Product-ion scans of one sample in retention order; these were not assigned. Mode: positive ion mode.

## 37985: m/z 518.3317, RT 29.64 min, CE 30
mz <- c(102.128, 236.121, 414.851, 453.545)
intensity <- c(100, 95, 96, 92)

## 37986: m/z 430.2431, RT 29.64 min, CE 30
mz <- c(74.096, 88.112, 102.127, 197.131)
intensity <- c(48, 100, 36, 31)

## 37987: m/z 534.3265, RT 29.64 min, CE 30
mz <- c(88.112, 96.057, 357.121, 415.253)
intensity <- c(100, 62, 69, 80)

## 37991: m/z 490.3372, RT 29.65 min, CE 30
mz <- c(59.060, 88.112, 97.065, 111.081, 317.934, 473.984)
intensity <- c(61, 100, 52, 42, 44, 46)

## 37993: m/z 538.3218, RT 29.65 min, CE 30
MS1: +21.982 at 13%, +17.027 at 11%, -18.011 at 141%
mz <- c(59.061, 85.036, 106.267, 155.723, 171.764)
intensity <- c(98, 89, 98, 100, 92)

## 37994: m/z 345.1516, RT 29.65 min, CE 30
mz <- c(59.060, 88.112, 104.992, 304.726)
intensity <- c(58, 70, 100, 61)

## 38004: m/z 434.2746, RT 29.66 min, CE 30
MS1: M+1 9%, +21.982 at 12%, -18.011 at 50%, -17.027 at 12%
mz <- c(59.060, 74.096, 88.112, 91.062)
intensity <- c(86, 100, 50, 46)

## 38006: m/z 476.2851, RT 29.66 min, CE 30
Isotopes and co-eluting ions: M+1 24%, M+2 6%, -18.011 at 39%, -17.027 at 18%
mz <- c(52.820, 74.097, 76.972, 163.580, 304.549, 317.523, 452.814)
intensity <- c(50, 100, 54, 48, 52, 55, 49)

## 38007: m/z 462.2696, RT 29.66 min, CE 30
mz <- c(88.112, 116.049, 224.091, 319.059)
intensity <- c(100, 51, 53, 47)

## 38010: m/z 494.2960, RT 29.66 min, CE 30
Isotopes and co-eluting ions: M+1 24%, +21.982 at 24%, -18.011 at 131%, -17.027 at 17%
mz <- c(59.060, 61.926, 97.065, 99.044, 123.081)
intensity <- c(71, 54, 70, 100, 62)

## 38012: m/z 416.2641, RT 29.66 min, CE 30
mz <- c(74.096, 88.112, 93.065, 125.095, 264.733, 265.733)
intensity <- c(41, 100, 35, 33, 35, 33)

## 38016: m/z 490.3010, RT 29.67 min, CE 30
mz <- c(74.096, 88.112, 90.941, 99.044, 121.101, 124.854, 183.970)
intensity <- c(48, 100, 35, 39, 37, 32, 35)

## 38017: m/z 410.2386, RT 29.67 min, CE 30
mz <- c(54.571, 72.321)
intensity <- c(98, 100)

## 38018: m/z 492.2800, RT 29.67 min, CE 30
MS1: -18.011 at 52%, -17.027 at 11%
mz <- c(74.096, 88.112, 97.064, 153.874)
intensity <- c(100, 66, 71, 74)

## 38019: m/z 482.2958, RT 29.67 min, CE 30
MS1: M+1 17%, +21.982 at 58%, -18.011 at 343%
mz <- c(61.897, 109.968, 213.044, 229.234, 243.867, 405.802)
intensity <- c(97, 100, 99, 99, 84, 95)

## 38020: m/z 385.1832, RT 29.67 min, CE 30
mz <- c(88.112, 97.064, 109.065, 139.006, 158.968, 237.147)
intensity <- c(93, 100, 88, 60, 60, 61)

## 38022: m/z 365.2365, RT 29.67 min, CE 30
mz <- c(76.047, 123.119, 249.228, 271.097)
intensity <- c(100, 79, 86, 94)

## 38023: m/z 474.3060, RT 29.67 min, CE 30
mz <- c(54.551, 60.774, 74.096, 76.560, 88.112, 121.906, 127.265)
intensity <- c(40, 38, 44, 39, 100, 36, 35)

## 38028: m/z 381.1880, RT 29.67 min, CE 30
mz <- c(58.075, 70.904, 358.202, 381.190)
intensity <- c(64, 57, 59, 100)

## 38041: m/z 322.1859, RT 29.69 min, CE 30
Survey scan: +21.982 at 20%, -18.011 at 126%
mz <- c(76.756, 87.656, 97.064, 164.687, 176.858, 188.071)
intensity <- c(73, 80, 96, 91, 100, 96)

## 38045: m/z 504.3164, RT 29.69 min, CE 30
mz <- c(59.060, 88.112, 102.128, 405.116)
intensity <- c(90, 100, 57, 61)

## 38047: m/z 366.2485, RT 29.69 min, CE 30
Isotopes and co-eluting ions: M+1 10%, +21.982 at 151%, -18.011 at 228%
mz <- c(52.407, 55.231, 294.986)
intensity <- c(95, 100, 85)

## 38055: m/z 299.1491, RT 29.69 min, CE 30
mz <- c(65.612, 73.276, 87.486, 97.636, 296.281)
intensity <- c(81, 100, 85, 75, 89)

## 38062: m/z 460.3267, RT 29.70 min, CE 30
mz <- c(59.070, 74.096, 88.111, 102.128, 113.946, 174.158, 288.286, 327.945)
intensity <- c(65, 94, 100, 90, 70, 67, 76, 95)

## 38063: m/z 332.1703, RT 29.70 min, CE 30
mz <- c(88.112, 111.008, 169.086, 185.081)
intensity <- c(81, 57, 100, 50)

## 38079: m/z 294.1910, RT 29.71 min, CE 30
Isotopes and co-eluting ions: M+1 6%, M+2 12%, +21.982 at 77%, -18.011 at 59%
mz <- c(63.051, 74.782, 170.960)
intensity <- c(98, 94, 100)

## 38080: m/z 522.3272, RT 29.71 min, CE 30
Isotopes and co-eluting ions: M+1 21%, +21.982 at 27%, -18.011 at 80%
mz <- c(71.312, 75.564, 88.112, 255.360)
intensity <- c(87, 79, 100, 91)

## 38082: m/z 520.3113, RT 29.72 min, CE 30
mz <- c(88.112, 99.044, 102.128, 123.080, 359.055, 399.142, 405.684)
intensity <- c(100, 77, 77, 76, 61, 70, 67)

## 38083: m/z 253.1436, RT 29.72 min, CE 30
mz <- c(62.813, 70.540, 75.357, 93.250, 156.167, 233.074, 253.143)
intensity <- c(96, 83, 79, 100, 85, 86, 91)

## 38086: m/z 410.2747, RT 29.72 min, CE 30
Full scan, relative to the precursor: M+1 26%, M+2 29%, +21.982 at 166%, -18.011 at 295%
mz <- c(97.065, 110.956, 160.040, 175.545)
intensity <- c(100, 88, 89, 81)

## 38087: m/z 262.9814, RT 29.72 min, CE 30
mz <- c(54.351, 66.013, 85.235, 104.992, 132.139, 162.377)
intensity <- c(23, 24, 24, 100, 42, 21)

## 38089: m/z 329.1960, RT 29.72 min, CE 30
mz <- c(51.935, 130.085)
intensity <- c(83, 100)

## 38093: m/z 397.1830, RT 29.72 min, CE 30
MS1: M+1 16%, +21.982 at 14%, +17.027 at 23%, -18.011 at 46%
mz <- c(132.009, 151.887, 279.124, 299.357, 322.857)
intensity <- c(97, 92, 93, 94, 100)

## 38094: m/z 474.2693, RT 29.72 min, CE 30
mz <- c(88.112, 148.106, 162.056, 174.029)
intensity <- c(100, 39, 38, 41)

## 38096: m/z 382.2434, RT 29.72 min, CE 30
mz <- c(54.200, 91.230, 123.900)
intensity <- c(100, 87, 95)

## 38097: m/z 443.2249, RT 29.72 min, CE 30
mz <- c(59.060, 63.139, 69.594, 156.491)
intensity <- c(100, 53, 64, 63)

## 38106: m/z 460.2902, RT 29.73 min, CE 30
mz <- c(86.989, 88.111, 137.097, 397.766)
intensity <- c(43, 100, 43, 50)

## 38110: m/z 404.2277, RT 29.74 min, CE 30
mz <- c(54.861, 74.096, 88.112, 99.044, 162.609)
intensity <- c(27, 32, 100, 34, 28)

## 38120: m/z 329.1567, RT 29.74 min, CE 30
mz <- c(106.260, 329.158)
intensity <- c(97, 100)

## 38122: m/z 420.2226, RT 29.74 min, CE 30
mz <- c(63.675, 88.112, 89.918, 99.044, 109.194)
intensity <- c(60, 79, 73, 100, 68)

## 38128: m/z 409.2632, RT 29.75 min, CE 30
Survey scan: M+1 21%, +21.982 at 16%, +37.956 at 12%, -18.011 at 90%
mz <- c(123.983, 138.564, 171.531, 301.124, 313.967)
intensity <- c(86, 79, 75, 100, 77)

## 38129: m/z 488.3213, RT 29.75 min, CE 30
mz <- c(88.112, 96.306, 100.828, 182.177)
intensity <- c(100, 41, 34, 38)

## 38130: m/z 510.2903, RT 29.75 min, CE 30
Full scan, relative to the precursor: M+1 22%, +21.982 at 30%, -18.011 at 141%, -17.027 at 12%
mz <- c(63.657, 99.043, 252.948, 261.182)
intensity <- c(93, 92, 90, 100)

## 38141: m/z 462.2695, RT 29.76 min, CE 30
mz <- c(88.112, 97.064, 102.128, 131.069, 136.865, 168.834)
intensity <- c(100, 55, 41, 35, 32, 31)

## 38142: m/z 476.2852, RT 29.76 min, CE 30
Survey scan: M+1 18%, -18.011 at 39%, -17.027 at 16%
mz <- c(88.112, 96.907, 97.064, 99.044, 145.114, 267.984, 321.121, 350.791, 353.952)
intensity <- c(100, 43, 67, 58, 45, 46, 55, 43, 47)

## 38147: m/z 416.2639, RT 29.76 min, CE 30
mz <- c(64.775, 72.783, 74.097, 88.112, 103.601, 178.845, 273.491, 351.461)
intensity <- c(50, 43, 60, 100, 43, 44, 41, 41)

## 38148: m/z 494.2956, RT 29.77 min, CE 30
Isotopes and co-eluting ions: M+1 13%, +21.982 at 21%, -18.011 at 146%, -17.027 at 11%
mz <- c(97.065, 99.044, 227.678, 230.215)
intensity <- c(82, 100, 71, 88)

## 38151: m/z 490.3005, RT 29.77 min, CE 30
mz <- c(76.033, 77.447, 88.112, 95.230, 212.690, 245.736)
intensity <- c(23, 28, 100, 27, 25, 27)

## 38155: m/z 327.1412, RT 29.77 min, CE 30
mz <- c(59.929, 67.944, 144.919, 186.959)
intensity <- c(100, 80, 99, 86)

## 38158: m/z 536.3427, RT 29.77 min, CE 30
mz <- c(59.060, 80.092, 89.009, 99.043, 101.060)
intensity <- c(60, 58, 48, 62, 100)

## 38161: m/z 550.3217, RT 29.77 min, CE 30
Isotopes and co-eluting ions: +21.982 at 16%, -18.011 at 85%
mz <- c(73.563, 114.758, 121.664, 278.226, 456.244)
intensity <- c(100, 91, 83, 85, 81)

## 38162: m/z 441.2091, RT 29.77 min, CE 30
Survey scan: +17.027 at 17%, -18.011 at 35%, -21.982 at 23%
mz <- c(97.065, 123.042, 297.056, 385.692)
intensity <- c(100, 86, 94, 92)

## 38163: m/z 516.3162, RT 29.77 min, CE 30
mz <- c(59.061, 82.040, 88.112, 361.671)
intensity <- c(71, 54, 100, 55)

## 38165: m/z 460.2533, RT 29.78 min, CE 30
mz <- c(59.060, 74.097, 88.112, 94.048, 97.853, 119.085, 200.217, 208.914)
intensity <- c(59, 81, 100, 61, 63, 95, 67, 54)

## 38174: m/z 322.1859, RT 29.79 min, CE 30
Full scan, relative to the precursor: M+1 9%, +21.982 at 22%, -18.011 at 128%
mz <- c(152.146, 167.989, 198.210, 317.837)
intensity <- c(99, 86, 100, 95)

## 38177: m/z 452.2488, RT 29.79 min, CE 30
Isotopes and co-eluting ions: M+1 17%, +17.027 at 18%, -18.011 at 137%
mz <- c(51.935, 54.068, 75.982, 99.044, 144.824, 364.418)
intensity <- c(100, 86, 85, 87, 97, 98)

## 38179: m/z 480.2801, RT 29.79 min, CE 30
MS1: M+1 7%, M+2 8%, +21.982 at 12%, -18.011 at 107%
mz <- c(54.249, 65.148, 123.081, 151.428, 328.588)
intensity <- c(77, 73, 100, 69, 76)

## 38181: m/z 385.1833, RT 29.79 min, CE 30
mz <- c(88.112, 97.065, 123.042, 161.983, 208.158, 268.141)
intensity <- c(100, 71, 77, 64, 57, 63)

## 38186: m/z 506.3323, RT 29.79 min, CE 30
mz <- c(88.112, 97.065, 99.044, 210.921)
intensity <- c(100, 74, 72, 41)

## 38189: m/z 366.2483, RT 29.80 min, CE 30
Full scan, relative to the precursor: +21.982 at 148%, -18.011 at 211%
mz <- c(67.985, 85.909, 136.077, 273.835, 287.278)
intensity <- c(93, 100, 83, 88, 73)

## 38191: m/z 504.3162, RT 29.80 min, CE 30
mz <- c(59.061, 88.112, 97.065, 113.059, 136.972, 172.876, 392.769)
intensity <- c(45, 100, 41, 31, 36, 29, 35)

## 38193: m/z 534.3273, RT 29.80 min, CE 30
mz <- c(59.060, 188.902, 190.143, 358.119)
intensity <- c(100, 98, 98, 88)

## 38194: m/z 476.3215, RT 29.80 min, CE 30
mz <- c(74.096, 88.112, 97.066, 99.044, 111.081, 199.816, 230.872)
intensity <- c(54, 100, 45, 52, 54, 51, 51)

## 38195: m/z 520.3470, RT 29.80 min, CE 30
mz <- c(59.060, 88.112, 115.109, 123.080)
intensity <- c(77, 100, 42, 60)

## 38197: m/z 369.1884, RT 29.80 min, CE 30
mz <- c(76.969, 88.111, 209.077, 305.327, 347.927, 369.187)
intensity <- c(65, 64, 77, 67, 79, 100)

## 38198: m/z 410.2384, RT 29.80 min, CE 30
mz <- c(51.574, 96.695, 97.065, 117.481, 179.535, 217.976)
intensity <- c(76, 68, 100, 75, 78, 90)

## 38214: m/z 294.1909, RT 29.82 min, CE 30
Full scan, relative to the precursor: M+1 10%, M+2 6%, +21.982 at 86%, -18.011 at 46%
mz <- c(101.576, 148.262, 263.290)
intensity <- c(81, 86, 100)

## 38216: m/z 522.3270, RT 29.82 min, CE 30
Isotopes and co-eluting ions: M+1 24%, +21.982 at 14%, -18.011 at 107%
mz <- c(88.112, 97.064, 99.044, 113.060, 115.076, 118.855, 244.902)
intensity <- c(64, 100, 90, 76, 63, 74, 65)

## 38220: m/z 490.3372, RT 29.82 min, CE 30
mz <- c(59.060, 74.096, 88.112, 103.988)
intensity <- c(47, 48, 100, 34)

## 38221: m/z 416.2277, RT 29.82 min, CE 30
mz <- c(65.960, 74.097, 88.112, 123.117, 181.138, 402.399)
intensity <- c(35, 42, 100, 36, 37, 35)

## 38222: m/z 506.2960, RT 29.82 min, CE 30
mz <- c(61.055, 88.112, 99.044, 101.060, 148.986, 249.768)
intensity <- c(44, 100, 64, 63, 40, 44)

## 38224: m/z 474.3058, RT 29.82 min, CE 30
mz <- c(76.198, 88.112, 89.613, 178.933)
intensity <- c(57, 100, 62, 63)

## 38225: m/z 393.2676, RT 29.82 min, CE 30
mz <- c(59.060, 62.808, 97.064, 107.621, 260.005)
intensity <- c(71, 61, 100, 72, 79)

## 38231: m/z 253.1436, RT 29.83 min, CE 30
mz <- c(59.429, 63.429, 75.694, 87.126, 99.697, 105.486, 122.327, 181.811, 208.800, 253.141)
intensity <- c(63, 80, 63, 63, 67, 63, 66, 60, 67, 100)

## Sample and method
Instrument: Thermo Orbitrap ID-X Tribrid
Sample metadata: method: positive mode lipidomics, C18; run type: pooled QC; chromatography: Reversed phase; Thermo Accucore Vanquish C18+ UHPLC (100 x 2.1mm, 1.5um); material: Worms
Title: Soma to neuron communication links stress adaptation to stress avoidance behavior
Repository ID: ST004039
